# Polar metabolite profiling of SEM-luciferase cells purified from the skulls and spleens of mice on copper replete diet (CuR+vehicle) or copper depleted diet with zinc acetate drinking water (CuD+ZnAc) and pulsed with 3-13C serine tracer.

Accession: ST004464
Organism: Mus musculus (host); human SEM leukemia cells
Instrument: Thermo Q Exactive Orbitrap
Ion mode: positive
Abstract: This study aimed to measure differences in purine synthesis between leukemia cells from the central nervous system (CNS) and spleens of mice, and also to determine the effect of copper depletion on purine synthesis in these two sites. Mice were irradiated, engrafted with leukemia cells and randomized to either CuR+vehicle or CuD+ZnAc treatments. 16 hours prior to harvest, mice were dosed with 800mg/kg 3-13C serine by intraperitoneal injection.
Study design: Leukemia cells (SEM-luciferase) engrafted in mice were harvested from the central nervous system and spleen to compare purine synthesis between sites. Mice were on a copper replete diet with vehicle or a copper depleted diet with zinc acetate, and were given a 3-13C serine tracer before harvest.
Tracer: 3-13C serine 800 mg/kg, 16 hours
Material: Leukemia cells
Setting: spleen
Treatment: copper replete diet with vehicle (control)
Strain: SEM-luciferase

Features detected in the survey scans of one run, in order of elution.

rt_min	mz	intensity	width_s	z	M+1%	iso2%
8.07	480.054	4.4e5	7	-	-	-
8.07	97.028	3.9e5	13	-	-	-
8.07	304.150	3.0e5	14	-	-	-
8.07	377.184	2.9e5	15	-	-	-
8.07	247.088	2.7e5	8	-	-	-
8.08	126.015	9.2e5	14	-	-	-
8.08	88.112	6.3e5	31	-	-	-
8.08	221.000	5.5e5	8	-	-	-
8.08	620.048	4.9e5	5	-	-	-
8.08	811.081	3.8e5	5	-	-	-
8.08	229.114	3.5e5	32	-	-	-
8.08	708.455	2.6e5	17	-	-	-
8.08	245.074	2.4e5	9	-	-	-
8.10	522.087	8.8e5	6	-	-	-
8.10	473.056	8.1e5	7	-	-	-
8.10	848.101	7.0e5	7	-	-	-
8.10	465.070	6.8e5	9	-	-	-
8.10	147.067	6.7e5	25	-	-	-
8.10	239.144	5.1e5	43	-	-	-
8.10	488.328	4.7e5	17	-	-	-
8.10	590.079	4.1e5	6	-	-	-
8.10	132.101	4.0e5	34	-	-	-
8.10	725.081	3.7e5	7	-	-	-
8.10	433.068	2.6e5	7	-	-	-
8.10	118.122	2.5e5	17	-	-	-
8.10	133.060	2.4e5	13	-	-	-
8.10	350.310	1.9e5	16	-	-	-
8.12	723.081	1.3e6	8	-	-	-
8.12	73.790	1.1e6	13	-	-	-
8.12	73.789	8.1e5	14	-	-	-
8.12	110.027	5.7e5	14	-	-	-
8.12	80.964	3.6e5	15	-	-	-
8.12	73.901	2.8e5	15	-	-	-
8.14	538.987	8.0e5	14	-	-	-
8.14	125.983	7.2e5	21	-	-	-
8.14	542.034	5.8e5	11	-	-	-
8.14	130.088	4.7e5	7	-	-	-
8.14	149.999	4.1e5	25	-	-	-
8.14	518.028	2.8e5	8	-	-	-
8.16	449.025	1.2e6	19	-	-	-
8.16	876.081	1.2e6	9	1	40	40
8.16	127.018	1.2e6	18	-	-	-
8.16	824.064	9.2e5	11	-	-	-
8.16	833.115	7.0e5	11	-	-	-
8.16	393.058	6.8e5	9	-	-	-
8.16	832.590	6.3e5	7	-	-	-
8.16	637.037	4.8e5	7	-	-	-
8.16	646.974	4.1e5	16	-	-	-
8.16	98.096	3.4e5	7	-	-	-
8.16	574.031	3.0e5	14	2	105	-
8.16	239.135	3.0e5	17	-	-	-
8.16	227.100	2.4e5	19	-	-	-
8.18	707.573	1.3e6	8	2	43	-
8.18	770.081	9.8e5	9	1	48	-
8.18	387.017	7.6e5	13	2	61	-
8.18	388.014	5.8e5	6	-	-	-
8.18	129.065	5.6e5	23	-	-	-
8.18	648.028	5.6e5	11	-	-	-
8.18	656.056	4.8e5	8	-	-	-
8.18	173.091	4.7e5	22	-	-	-
8.18	437.067	4.6e5	30	-	-	-
8.18	163.977	4.4e5	22	-	-	-
8.18	819.108	4.1e5	6	-	-	-
8.18	73.901	3.3e5	8	-	-	-
8.18	185.058	2.9e5	16	-	-	-
8.18	258.125	2.9e5	9	-	-	-
8.18	593.544	2.6e5	7	-	-	-
8.20	332.548	8.7e5	17	-	-	-
8.20	397.999	5.3e5	15	-	-	-
8.20	89.107	2.9e5	31	-	-	-
8.20	262.013	2.6e5	10	-	-	-
8.20	324.022	2.5e5	16	-	-	-
8.20	314.021	2.4e5	8	-	-	-
8.20	689.554	2.1e5	7	-	-	-
8.22	232.077	1.2e6	10	-	-	-
8.22	126.060	6.3e5	16	-	-	-
8.22	130.043	5.8e5	19	-	-	-
8.22	449.012	5.8e5	15	-	-	-
8.22	476.042	4.4e5	5	-	-	-
8.22	677.065	4.3e5	11	-	-	-
8.22	413.984	3.9e5	18	-	-	-
8.22	278.078	3.1e5	24	-	-	-
8.22	699.545	3.0e5	7	-	-	-
8.24	427.044	5.8e5	11	-	-	-
8.24	261.110	3.0e5	10	-	-	-
8.24	611.053	2.6e5	13	-	-	-
8.24	294.072	2.6e5	7	-	-	-
8.26	147.029	8.0e5	18	-	-	-
8.26	125.984	7.6e5	13	-	-	-
8.26	324.010	7.5e5	24	-	-	-
8.26	172.079	7.1e5	22	-	-	-
8.26	147.125	6.3e5	16	-	-	-
8.26	521.961	6.0e5	27	-	-	-
8.26	369.067	5.7e5	7	-	-	-
8.26	252.028	5.1e5	13	-	-	-
8.26	130.010	4.5e5	22	-	-	-
8.26	444.069	2.9e5	9	-	-	-
8.26	245.107	1.8e5	8	-	-	-
8.28	130.045	1.4e6	21	-	-	-
8.28	130.053	1.1e6	15	-	-	-
8.28	130.009	4.2e5	22	-	-	-
8.28	266.080	2.2e5	16	-	-	-
8.29	147.084	1.2e6	23	-	-	-
8.29	190.118	9.5e5	22	-	-	-
8.29	147.028	7.7e5	22	-	-	-
8.29	560.045	5.5e5	24	-	-	-
8.29	147.086	5.1e5	17	-	-	-
8.29	106.086	4.4e5	34	-	-	-
8.29	220.079	4.2e5	18	-	-	-
8.29	189.030	4.0e5	16	-	-	-
8.29	149.083	3.7e5	26	-	-	-
8.29	133.068	3.6e5	13	-	-	-
8.29	125.070	3.0e5	13	-	-	-
8.29	276.186	1.8e5	14	-	-	-
8.31	500.025	6.6e5	14	-	-	-
8.31	147.056	3.3e5	17	-	-	-
8.31	338.072	2.9e5	8	-	-	-
8.33	130.045	1.2e6	7	-	-	-
8.33	339.329	4.5e5	43	-	-	-
8.33	535.055	2.0e5	15	-	-	-
8.35	249.102	7.1e5	34	-	-	-
8.35	217.063	3.5e5	9	-	-	-
8.35	280.093	3.0e5	17	-	-	-
8.35	259.085	2.0e5	8	-	-	-
8.37	129.018	1.1e6	19	-	-	-
8.37	158.153	1.1e6	17	-	-	-
8.37	323.131	9.2e5	15	-	-	-
8.37	258.047	6.8e5	21	-	-	-
8.37	113.023	4.9e5	21	-	-	-
8.37	210.059	3.9e5	26	-	-	-
8.37	289.002	3.8e5	22	-	-	-
8.37	204.085	3.6e5	11	-	-	-
8.37	419.059	3.3e5	8	-	-	-
8.37	253.086	3.2e5	15	-	-	-
8.37	434.052	3.0e5	17	-	-	-
8.37	195.068	2.9e5	14	-	-	-
8.37	112.050	2.4e5	15	-	-	-
8.37	178.122	2.3e5	9	-	-	-
8.37	257.993	2.0e5	8	-	-	-
8.37	384.024	2.0e5	10	-	-	-
8.39	394.057	1.0e6	7	-	-	-
8.39	199.021	9.1e5	15	-	-	-
8.39	351.040	6.8e5	21	-	-	-
8.39	649.431	6.6e5	22	-	-	-
8.39	360.133	6.5e5	16	-	-	-
8.39	233.072	6.3e5	18	-	-	-
8.39	365.087	5.6e5	14	-	-	-
8.39	373.019	5.3e5	13	-	-	-
8.39	206.064	4.4e5	14	-	-	-
8.39	344.050	4.0e5	14	-	-	-
8.39	130.057	3.8e5	21	-	-	-
8.39	377.068	3.4e5	16	-	-	-
8.39	111.007	3.3e5	15	-	-	-
8.39	365.031	3.1e5	17	-	-	-
8.39	119.089	3.1e5	11	-	-	-
8.39	190.049	2.4e5	10	-	-	-
8.39	185.091	2.3e5	11	-	-	-
8.39	186.087	2.3e5	8	-	-	-
8.39	380.149	2.3e5	11	-	-	-
8.39	409.055	1.8e5	8	-	-	-
8.41	360.044	8.6e5	17	-	-	-
8.41	270.046	8.0e5	18	-	-	-
8.41	95.012	7.5e5	22	-	-	-
8.41	235.629	4.8e5	10	-	-	-
8.41	486.043	4.8e5	19	-	-	-
8.41	324.079	3.8e5	31	-	-	-
8.41	189.086	3.8e5	13	-	-	-
8.41	154.049	3.4e5	14	-	-	-
8.41	118.049	2.5e5	26	-	-	-
8.41	216.084	2.1e5	9	-	-	-
8.41	553.966	1.8e5	13	-	-	-
8.43	378.064	1.3e6	21	1	22	-
8.43	316.046	5.4e5	14	-	-	-
8.43	258.091	5.0e5	10	-	-	-
8.43	276.062	4.9e5	21	-	-	-
8.43	244.160	4.2e5	30	-	-	-
8.43	157.060	3.5e5	10	-	-	-
8.43	159.028	2.8e5	10	-	-	-
8.43	375.034	2.7e5	9	-	-	-
8.43	172.152	2.4e5	8	-	-	-
8.43	210.078	2.4e5	10	-	-	-
8.43	457.278	2.4e5	15	-	-	-
8.45	263.080	9.6e5	10	-	-	-
8.45	228.087	9.1e5	18	-	-	-
8.45	190.070	7.4e5	9	-	-	-
8.45	342.087	7.0e5	15	-	-	-
8.45	333.056	6.0e5	11	-	-	-
8.45	412.091	5.0e5	9	-	-	-
8.45	134.057	5.0e5	9	-	-	-
8.45	382.023	4.2e5	7	-	-	-
8.45	195.122	2.6e5	8	-	-	-
8.45	137.045	2.1e5	8	-	-	-
8.45	321.066	2.0e5	9	-	-	-
8.45	333.235	1.9e5	13	-	-	-
8.47	191.065	1.2e6	21	-	-	-
8.47	551.039	7.4e5	11	-	-	-
8.47	347.056	4.9e5	11	-	-	-
8.47	224.056	4.3e5	15	-	-	-
8.47	417.047	3.8e5	17	-	-	-
8.47	86.060	3.3e5	16	-	-	-
